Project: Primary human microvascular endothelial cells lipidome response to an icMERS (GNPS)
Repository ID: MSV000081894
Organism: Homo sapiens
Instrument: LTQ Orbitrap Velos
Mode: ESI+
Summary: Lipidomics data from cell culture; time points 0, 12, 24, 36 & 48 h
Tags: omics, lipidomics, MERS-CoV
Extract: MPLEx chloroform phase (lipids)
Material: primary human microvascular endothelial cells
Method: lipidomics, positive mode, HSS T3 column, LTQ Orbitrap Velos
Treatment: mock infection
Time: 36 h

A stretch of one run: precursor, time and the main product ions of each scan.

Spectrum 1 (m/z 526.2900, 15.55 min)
227.200, 14
255.250, 3
375.751, 2
385.296, 100
508.335, 20
509.412, 79
517.849, 8

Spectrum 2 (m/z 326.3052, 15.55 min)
284.295, 22
298.311, 100
326.306, 35

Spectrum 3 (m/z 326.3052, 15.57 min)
183.136, 96
197.105, 7
256.268, 8
267.255, 5
270.169, 9
290.352, 6
291.330, 14
299.269, 10
308.263, 100
309.259, 77

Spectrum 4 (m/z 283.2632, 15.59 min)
99.088, 9
109.143, 12
137.172, 11
141.110, 10
151.109, 12
165.190, 8
191.143, 6
227.110, 7
247.229, 57
265.201, 100

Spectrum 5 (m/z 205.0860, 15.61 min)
121.122, 6
135.069, 92
147.170, 2
149.062, 100
163.152, 9
187.192, 10

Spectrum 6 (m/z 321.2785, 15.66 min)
123.085, 11
149.118, 13
151.180, 11
195.094, 9
209.148, 16
263.139, 11
265.114, 10
285.305, 12
291.289, 14
303.248, 100

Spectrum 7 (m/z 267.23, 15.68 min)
95.085, 29
109.101, 32
113.060, 23
123.117, 34
137.133, 44
151.148, 27
179.143, 19
183.138, 36
249.222, 43
267.232, 100

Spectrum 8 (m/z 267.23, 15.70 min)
151.188, 11
155.126, 6
165.170, 15
183.185, 19
197.172, 7
209.200, 8
211.164, 13
221.237, 18
231.229, 21
249.258, 100

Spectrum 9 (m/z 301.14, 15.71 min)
135.098, 22
140.157, 50
149.065, 30
189.200, 22
201.097, 42
217.112, 85
245.199, 27
255.157, 25
264.006, 25
283.183, 100

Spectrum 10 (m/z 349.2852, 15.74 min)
123.114, 8
125.044, 9
149.178, 11
151.094, 8
191.198, 13
291.312, 13
293.251, 10
307.246, 10
313.342, 14
331.299, 100

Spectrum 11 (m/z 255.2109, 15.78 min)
145.124, 18
157.116, 10
159.149, 11
171.151, 15
185.190, 24
195.134, 36
199.170, 100
219.270, 26
227.232, 10
237.165, 66

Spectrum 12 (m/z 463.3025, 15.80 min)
255.127, 16
351.295, 4
376.331, 18
403.337, 16
405.246, 100
427.388, 6
444.444, 10
445.330, 65
446.321, 14
454.680, 29

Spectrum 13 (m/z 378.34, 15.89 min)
101.113, 9
113.134, 10
227.186, 12
248.262, 10
304.322, 13
333.351, 10
336.372, 9
350.341, 11
360.310, 100
361.319, 41

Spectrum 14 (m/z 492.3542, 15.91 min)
363.336, 5
364.239, 8
379.359, 13
380.223, 31
392.787, 25
405.207, 100
447.355, 5
474.389, 21
475.349, 23
484.034, 25

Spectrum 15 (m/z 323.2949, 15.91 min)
95.085, 45
109.101, 61
123.117, 100
137.133, 30
149.133, 20
151.149, 30
163.148, 21
191.180, 23
305.248, 22
305.285, 20

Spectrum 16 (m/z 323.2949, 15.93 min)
109.078, 6
123.134, 14
165.110, 7
191.193, 6
221.166, 6
263.145, 5
265.267, 8
267.142, 10
287.241, 27
305.288, 100

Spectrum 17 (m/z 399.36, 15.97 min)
199.126, 14
255.241, 14
257.157, 10
273.259, 13
296.369, 29
299.207, 100
341.268, 18
343.197, 11
381.309, 43
382.391, 8

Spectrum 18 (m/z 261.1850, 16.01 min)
107.134, 20
135.127, 31
149.100, 42
163.116, 52
177.131, 70
191.124, 66
203.254, 17
205.146, 41
217.201, 17
243.225, 100

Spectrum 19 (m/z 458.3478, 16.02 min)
103.039, 56
121.065, 74
133.086, 84
147.081, 12
165.091, 100
177.112, 15
209.118, 36
247.206, 33
291.232, 46
315.181, 98

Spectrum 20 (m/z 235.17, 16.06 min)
95.085, 5
135.081, 6
151.076, 11
161.096, 10
165.091, 14
175.112, 4
179.107, 9
193.123, 4
217.159, 5
235.170, 100

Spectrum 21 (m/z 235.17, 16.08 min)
135.174, 12
137.171, 22
151.152, 44
161.146, 13
165.096, 51
179.221, 39
189.222, 13
193.145, 15
207.222, 15
217.165, 100

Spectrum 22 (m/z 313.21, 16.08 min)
95.085, 1
109.102, 1
149.060, 6
270.280, 2
284.295, 20
285.299, 9
313.214, 100

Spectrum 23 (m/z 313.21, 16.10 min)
149.113, 29
215.212, 15
253.171, 27
257.223, 64
267.185, 16
271.211, 14
277.288, 20
284.282, 88
285.304, 100
295.180, 99

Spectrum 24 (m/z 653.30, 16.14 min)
369.236, 3
541.154, 16
546.993, 3
579.287, 11
581.310, 5
597.254, 100
598.296, 4
635.301, 35

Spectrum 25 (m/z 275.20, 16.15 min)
107.095, 8
135.129, 7
148.112, 4
149.147, 11
165.204, 4
177.174, 8
191.144, 33
205.246, 15
219.220, 16
257.235, 100

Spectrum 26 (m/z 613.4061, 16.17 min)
298.191, 100
399.332, 68
416.294, 31
481.512, 72
501.479, 25
538.398, 19
555.388, 37
578.610, 29
595.515, 54
596.505, 43

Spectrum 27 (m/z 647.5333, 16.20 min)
396.293, 7
508.471, 78
526.543, 14
535.490, 100
547.263, 15
547.894, 7
576.194, 5
600.646, 34
629.596, 19
630.511, 9

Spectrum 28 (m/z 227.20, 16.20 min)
95.085, 2
109.101, 1
121.065, 1
123.080, 1
143.086, 1
171.081, 1
171.117, 2
185.132, 1
199.112, 1
227.201, 100

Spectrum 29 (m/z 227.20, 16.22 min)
121.100, 7
123.113, 4
133.085, 8
139.080, 4
143.186, 4
165.095, 39
169.116, 41
181.168, 6
191.162, 50
209.244, 100

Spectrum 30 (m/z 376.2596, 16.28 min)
156.962, 7
209.221, 6
291.180, 5
292.301, 10
293.223, 41
302.286, 24
331.129, 7
341.258, 9
358.349, 100
359.225, 41

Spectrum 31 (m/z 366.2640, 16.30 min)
297.062, 17
308.339, 12
310.260, 10
320.289, 7
330.379, 22
331.356, 17
336.345, 10
338.395, 9
348.337, 100
349.280, 67

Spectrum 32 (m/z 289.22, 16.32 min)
167.193, 9
191.208, 13
205.242, 9
219.232, 12
231.276, 9
233.101, 21
243.223, 21
253.176, 9
261.197, 9
271.252, 100

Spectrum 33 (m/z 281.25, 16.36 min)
123.115, 11
149.108, 9
151.165, 11
205.186, 14
206.168, 15
207.112, 31
223.257, 15
245.244, 36
263.223, 100
264.246, 16

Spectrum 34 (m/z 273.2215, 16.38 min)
109.101, 3
127.112, 3
147.117, 17
159.117, 5
167.143, 5
199.148, 4
217.159, 5
245.227, 3
255.211, 14
273.222, 100

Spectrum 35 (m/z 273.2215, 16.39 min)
127.149, 8
147.145, 51
159.153, 16
167.165, 43
173.164, 10
199.150, 9
217.168, 14
229.175, 7
245.202, 20
255.251, 100

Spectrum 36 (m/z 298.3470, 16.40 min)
111.108, 3
137.141, 2
220.259, 2
245.299, 3
256.298, 3
262.313, 9
263.296, 16
270.315, 48
280.305, 100
281.260, 35

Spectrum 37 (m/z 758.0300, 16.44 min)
255.242, 22
339.972, 15
518.432, 18
646.608, 31
699.521, 23
722.609, 38
723.499, 17
740.017, 100
740.689, 29
741.475, 16

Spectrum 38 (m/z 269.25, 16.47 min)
137.168, 9
149.174, 10
163.187, 5
167.180, 6
193.241, 6
213.185, 6
223.279, 5
227.238, 17
233.235, 68
251.197, 100

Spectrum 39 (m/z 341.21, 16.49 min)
135.038, 9
151.199, 10
163.165, 10
201.118, 7
219.176, 100
281.307, 6
285.277, 16
299.317, 6
323.242, 51
324.314, 11

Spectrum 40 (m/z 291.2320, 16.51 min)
147.108, 9
167.161, 3
181.108, 2
245.229, 12
255.216, 14
273.213, 100
273.922, 2

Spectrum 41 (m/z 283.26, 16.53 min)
95.116, 7
99.104, 12
109.117, 11
123.143, 18
137.133, 12
151.158, 12
163.165, 9
177.151, 7
247.280, 63
265.245, 100

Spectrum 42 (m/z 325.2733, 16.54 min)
284.295, 22
298.311, 100
325.272, 6

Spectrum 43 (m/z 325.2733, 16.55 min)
183.112, 47
256.256, 3
267.287, 3
270.255, 4
281.318, 4
284.314, 18
290.280, 6
298.366, 100
308.281, 47
309.348, 41

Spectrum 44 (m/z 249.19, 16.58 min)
109.101, 18
123.073, 18
149.149, 19
151.103, 37
163.188, 21
165.186, 33
175.199, 18
179.211, 24
193.170, 23
231.194, 100

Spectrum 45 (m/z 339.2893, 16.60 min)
140.176, 2
195.127, 3
217.226, 8
237.219, 3
265.266, 4
279.307, 3
283.143, 19
293.265, 19
303.325, 8
321.327, 100

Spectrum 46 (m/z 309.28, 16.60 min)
95.085, 10
109.101, 27
123.117, 15
137.133, 8
151.148, 12
165.164, 7
251.237, 27
267.269, 20
291.269, 14
309.278, 100

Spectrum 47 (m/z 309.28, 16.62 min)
109.149, 17
123.113, 8
149.157, 7
163.144, 7
165.172, 12
251.232, 34
253.177, 14
263.298, 7
277.269, 9
291.257, 100

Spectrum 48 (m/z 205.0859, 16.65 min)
85.077, 4
123.098, 4
135.111, 20
148.977, 100

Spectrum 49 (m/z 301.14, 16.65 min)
140.143, 13
149.060, 7
189.091, 5
217.123, 26
263.734, 5
264.235, 3
282.316, 10
283.206, 2
283.319, 3
301.141, 100

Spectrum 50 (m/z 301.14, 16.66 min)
149.052, 26
189.133, 14
217.074, 100
240.284, 19
243.245, 15
245.148, 29
255.219, 14
263.905, 41
282.341, 44
283.240, 93

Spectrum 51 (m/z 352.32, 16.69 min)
95.085, 31
109.101, 28
123.117, 22
137.133, 11
141.128, 11
142.159, 15
161.133, 9
317.284, 18
335.295, 100
352.323, 24

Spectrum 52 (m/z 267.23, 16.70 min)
95.085, 29
109.101, 34
113.060, 23
123.117, 30
137.133, 50
151.148, 25
179.144, 20
183.138, 36
249.222, 49
267.232, 100

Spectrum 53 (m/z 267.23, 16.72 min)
123.097, 10
137.085, 10
151.190, 10
165.149, 12
183.131, 18
209.111, 8
211.134, 8
221.188, 17
231.214, 19
249.213, 100

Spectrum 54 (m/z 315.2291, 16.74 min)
117.069, 70
149.158, 30
189.143, 12
193.153, 15
209.061, 16
233.194, 12
245.161, 12
259.154, 29
297.197, 100
298.315, 32

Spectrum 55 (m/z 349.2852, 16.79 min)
109.069, 10
123.095, 12
149.141, 11
151.186, 9
165.176, 9
191.222, 10
291.320, 11
303.223, 11
313.297, 17
331.296, 100

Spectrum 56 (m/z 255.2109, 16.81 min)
131.167, 12
145.154, 22
159.205, 12
171.113, 18
185.153, 24
195.179, 35
199.199, 100
213.265, 19
227.248, 13
237.237, 80

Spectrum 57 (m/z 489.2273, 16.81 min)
105.070, 100
119.049, 12
377.254, 4

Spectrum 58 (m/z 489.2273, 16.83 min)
105.085, 44
119.046, 29
209.222, 19
229.049, 42
247.137, 25
265.145, 21
293.100, 68
369.149, 75
383.134, 100
471.536, 27

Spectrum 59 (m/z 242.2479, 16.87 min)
85.023, 5
143.047, 5
144.152, 23
173.196, 5
196.173, 10
200.228, 9
207.248, 23
214.039, 6
224.208, 100
225.136, 40

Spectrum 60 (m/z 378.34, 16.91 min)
88.117, 100
99.125, 10
113.077, 6
137.148, 7
248.109, 11
305.315, 6
322.100, 8
343.328, 8
360.291, 64
361.338, 31

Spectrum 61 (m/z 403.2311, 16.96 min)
273.173, 7
329.091, 100
329.909, 4
343.192, 3
347.174, 18
361.266, 16
367.327, 4
385.323, 34
386.238, 10
394.411, 3

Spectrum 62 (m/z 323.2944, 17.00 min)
123.097, 21
151.178, 6
165.124, 6
179.220, 6
191.245, 8
265.289, 10
267.254, 11
277.330, 8
287.290, 28
305.292, 100

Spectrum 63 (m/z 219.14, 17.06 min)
119.034, 12
123.089, 10
135.108, 55
145.167, 9
149.128, 71
159.094, 11
177.143, 39
191.165, 12
201.152, 100
202.113, 10

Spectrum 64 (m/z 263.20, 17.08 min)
123.117, 5
135.081, 9
149.096, 5
151.076, 7
165.091, 6
175.112, 11
179.107, 6
245.191, 4
245.227, 4
263.201, 100

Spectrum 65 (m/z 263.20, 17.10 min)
123.069, 17
135.093, 13
149.058, 18
151.160, 12
163.139, 17
175.140, 28
179.173, 19
189.160, 14
205.228, 14
245.288, 100

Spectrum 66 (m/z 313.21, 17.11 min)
95.085, 1
97.101, 1
109.101, 1
149.060, 1
270.280, 2
271.283, 1
284.295, 33
285.299, 12
313.214, 100

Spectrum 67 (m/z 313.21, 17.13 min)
215.238, 10
239.268, 7
253.309, 36
257.114, 20
267.211, 8
271.283, 13
281.259, 8
284.314, 96
285.318, 100
295.253, 63

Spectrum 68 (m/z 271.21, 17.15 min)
133.130, 5
145.138, 5
165.176, 12
201.241, 6
209.151, 7
215.257, 12
225.157, 5
229.247, 9
243.178, 17
253.291, 100

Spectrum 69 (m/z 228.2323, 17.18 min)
127.170, 3
134.074, 2
169.181, 6
170.193, 7
172.081, 2
175.210, 35
192.187, 8
193.190, 73
200.177, 3
211.126, 100

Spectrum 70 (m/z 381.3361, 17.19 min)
95.085, 19
109.101, 54
123.117, 33
137.133, 16
151.148, 32
163.149, 16
191.180, 18
345.316, 21
363.206, 18
363.326, 100

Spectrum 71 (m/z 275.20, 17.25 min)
135.081, 8
149.060, 13
177.092, 4
191.107, 19
201.128, 7
205.123, 12
219.138, 7
257.191, 9
257.228, 8
275.201, 100

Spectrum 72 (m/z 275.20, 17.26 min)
89.074, 7
107.100, 17
135.039, 7
149.125, 14
177.214, 8
191.117, 32
201.195, 10
205.145, 19
219.218, 14
257.227, 100

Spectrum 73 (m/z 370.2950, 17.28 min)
227.112, 90
248.223, 2
281.252, 3
310.345, 3
314.257, 7
334.375, 3
352.323, 42
353.299, 100

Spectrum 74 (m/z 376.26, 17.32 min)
113.089, 5
123.056, 5
293.253, 30
302.225, 12
331.266, 5
341.247, 7
357.412, 7
358.306, 42
359.214, 34
376.256, 100

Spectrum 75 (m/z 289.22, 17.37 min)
149.164, 10
163.210, 8
167.102, 11
177.221, 8
191.211, 17
205.164, 12
219.205, 12
232.957, 24
243.180, 15
271.198, 100

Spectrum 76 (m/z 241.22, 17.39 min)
157.121, 8
171.205, 11
185.130, 8
205.200, 28
223.206, 100

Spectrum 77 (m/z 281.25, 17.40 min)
123.166, 11
151.071, 13
205.086, 11
206.188, 14
207.114, 33
223.217, 12
235.207, 14
245.208, 31
263.260, 100
264.311, 34

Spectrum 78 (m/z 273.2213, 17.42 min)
109.101, 3
127.112, 3
147.117, 17
159.117, 5
167.143, 5
199.149, 4
217.159, 4
245.227, 3
255.211, 13
273.222, 100

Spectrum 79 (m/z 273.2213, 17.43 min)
127.141, 9
147.118, 54
159.127, 17
167.177, 44
173.182, 11
199.159, 9
213.223, 4
217.176, 14
245.252, 20
255.232, 100

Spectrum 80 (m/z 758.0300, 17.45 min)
255.264, 28
281.247, 33
340.154, 29
645.688, 38
646.705, 45
722.608, 80
723.666, 22
739.628, 31
740.594, 100
741.688, 26

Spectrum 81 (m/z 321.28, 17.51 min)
123.146, 10
149.146, 11
195.152, 10
209.157, 32
237.236, 12
251.275, 10
263.193, 19
265.243, 15
285.263, 15
303.297, 100

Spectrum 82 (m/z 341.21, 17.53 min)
135.092, 7
151.063, 9
197.217, 7
201.183, 6
219.069, 100
281.218, 7
285.057, 14
298.329, 11
299.365, 12
323.219, 47

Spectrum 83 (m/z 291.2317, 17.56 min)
147.104, 10
153.107, 2
167.139, 3
195.183, 3
235.258, 2
245.228, 14
255.218, 15
273.213, 100

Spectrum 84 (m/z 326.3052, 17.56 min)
284.295, 19
298.311, 76
326.306, 100

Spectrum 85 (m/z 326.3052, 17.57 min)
183.069, 43
228.287, 4
266.291, 2
270.197, 3
284.267, 17
290.339, 4
291.255, 8
298.314, 100
308.302, 34
309.280, 28

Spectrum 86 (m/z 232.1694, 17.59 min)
111.076, 27
117.113, 14
135.127, 83
143.139, 24
161.035, 14
186.186, 47
190.149, 62
197.071, 17
214.128, 100
215.181, 64

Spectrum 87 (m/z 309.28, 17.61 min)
109.111, 18
123.142, 8
149.157, 9
151.184, 16
165.195, 13
251.262, 47
253.245, 9
263.256, 7
273.268, 27
291.281, 100

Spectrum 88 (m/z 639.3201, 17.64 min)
369.203, 12
433.152, 4
527.346, 3
582.483, 3
583.284, 30
611.390, 100
621.371, 6
622.450, 7

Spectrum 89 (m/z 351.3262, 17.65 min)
109.143, 13
123.081, 6
149.186, 6
151.183, 14
191.162, 13
295.186, 7
305.341, 6
315.284, 22
333.299, 100
334.291, 7

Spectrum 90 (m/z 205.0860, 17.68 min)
149.052, 100
163.197, 12
177.218, 9
187.215, 13

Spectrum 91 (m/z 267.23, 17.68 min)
95.085, 10
109.101, 11
123.117, 15
137.133, 19
151.148, 12
183.138, 25
221.227, 9
231.211, 9
249.222, 36
267.232, 100

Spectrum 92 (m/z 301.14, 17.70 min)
140.144, 7
149.060, 6
188.084, 2
189.092, 6
217.123, 35
245.154, 2
282.316, 4
283.207, 2
283.319, 2
301.142, 100

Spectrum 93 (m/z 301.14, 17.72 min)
140.156, 14
149.149, 19
189.100, 18
217.086, 100
243.303, 9
245.198, 20
255.178, 15
264.056, 14
283.241, 64
284.257, 8

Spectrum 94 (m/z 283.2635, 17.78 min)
123.153, 9
137.130, 11
163.214, 5
177.210, 7
191.193, 6
207.240, 5
209.155, 4
247.230, 35
265.276, 100
266.281, 5

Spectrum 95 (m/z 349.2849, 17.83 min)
123.162, 13
137.175, 8
149.134, 13
165.150, 11
191.242, 11
247.231, 10
265.233, 8
293.169, 10
313.236, 10
331.373, 100

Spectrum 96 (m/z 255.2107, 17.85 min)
145.093, 22
159.174, 16
171.195, 25
185.150, 17
195.161, 30
199.198, 100
213.181, 16
219.254, 20
227.241, 15
237.232, 84

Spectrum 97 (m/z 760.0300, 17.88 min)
184.104, 22
309.272, 51
647.616, 28
721.563, 19
725.609, 18
730.032, 53
730.638, 19
742.879, 40
743.568, 100
752.149, 22

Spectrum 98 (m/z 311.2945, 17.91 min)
123.144, 33
137.137, 26
151.197, 100
165.208, 46
179.210, 24
191.176, 31
205.227, 17
233.242, 23
275.327, 89
293.294, 70

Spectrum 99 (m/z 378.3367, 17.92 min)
88.109, 100
115.065, 17
195.159, 10
248.227, 8
322.370, 11
333.402, 9
346.350, 9
350.166, 10
360.310, 67
361.220, 37

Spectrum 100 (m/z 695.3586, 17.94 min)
184.078, 17
309.215, 21
495.391, 18
637.276, 36
639.293, 24
642.843, 13
673.251, 12
677.536, 100
678.523, 53
686.676, 90

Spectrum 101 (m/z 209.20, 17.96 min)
100.124, 3
123.155, 3
135.060, 6
139.143, 8
149.046, 72
153.131, 12
167.151, 42
173.131, 2
181.172, 5
191.127, 100

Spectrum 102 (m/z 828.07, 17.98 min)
255.266, 7
269.300, 8
340.092, 54
454.014, 100
635.438, 9
759.648, 7
810.033, 4
811.056, 61
811.709, 17
819.304, 5

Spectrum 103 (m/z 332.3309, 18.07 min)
91.116, 39
206.172, 9
262.298, 10
276.261, 14
286.317, 11
296.322, 18
297.366, 10
304.339, 13
314.328, 100
315.274, 38

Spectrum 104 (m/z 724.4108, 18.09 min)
573.599, 8
589.049, 9
626.758, 10
637.541, 9
647.430, 9
661.536, 13
688.828, 21
689.497, 100
706.469, 34
707.646, 46

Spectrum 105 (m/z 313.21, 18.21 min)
154.089, 17
155.170, 20
215.169, 35
253.294, 16
257.264, 26
277.337, 13
281.340, 12
284.276, 100
285.310, 84
295.232, 92

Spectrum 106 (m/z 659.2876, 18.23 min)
391.190, 12
459.381, 15
460.366, 18
547.474, 11
639.542, 10
640.922, 16
641.577, 78
642.515, 100
643.389, 7
651.012, 26

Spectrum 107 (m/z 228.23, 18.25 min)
109.144, 3
133.125, 2
166.061, 2
170.219, 5
175.217, 35
186.213, 3
193.219, 73
210.199, 27
211.197, 100

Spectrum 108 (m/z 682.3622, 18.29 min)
255.241, 13
581.419, 3
637.398, 100
664.741, 5
665.569, 60

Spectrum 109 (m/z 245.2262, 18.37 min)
121.145, 29
135.105, 80
147.154, 21
149.175, 71
161.145, 63
163.196, 66
189.138, 100
203.115, 31
217.265, 21
227.266, 19

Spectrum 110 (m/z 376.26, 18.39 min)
99.113, 11
233.274, 10
247.174, 27
293.212, 40
302.213, 23
313.317, 9
316.294, 10
341.253, 27
358.330, 100
359.211, 89

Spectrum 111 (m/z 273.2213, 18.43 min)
109.101, 3
127.112, 3
147.117, 16
159.117, 5
167.143, 3
199.149, 4
217.159, 6
245.227, 3
255.211, 13
273.221, 100

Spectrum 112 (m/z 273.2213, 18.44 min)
127.083, 7
147.117, 45
149.125, 5
159.126, 16
167.152, 25
199.174, 9
217.206, 17
229.237, 7
245.221, 17
255.220, 100

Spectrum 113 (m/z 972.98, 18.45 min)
281.223, 35
282.203, 7
309.309, 6
659.146, 6
831.632, 4
843.943, 5
855.468, 6
913.528, 7
955.529, 100
956.664, 21

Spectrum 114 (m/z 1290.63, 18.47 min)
727.453, 43
813.476, 55
866.916, 60
872.426, 45
904.684, 55
1006.771, 44
1132.740, 79
1148.875, 89
1231.660, 100
1273.559, 52

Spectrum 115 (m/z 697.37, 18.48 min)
133.086, 12
283.262, 9
355.223, 87
369.184, 9
577.521, 12
581.244, 8
591.268, 24
599.498, 12
611.327, 24
639.323, 100

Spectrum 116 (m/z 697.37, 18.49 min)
355.249, 12
565.387, 20
585.438, 4
591.078, 23
599.618, 7
637.421, 38
638.712, 14
639.421, 100
679.595, 9
680.554, 12

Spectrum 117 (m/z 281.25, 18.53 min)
137.159, 10
165.177, 12
183.156, 11
197.142, 13
207.122, 28
225.192, 9
235.246, 41
245.195, 24
263.242, 100
264.237, 20

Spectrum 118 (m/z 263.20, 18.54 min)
123.117, 5
135.081, 9
149.096, 5
151.076, 7
161.097, 5
165.091, 6
175.112, 11
179.107, 5
245.227, 5
263.201, 100
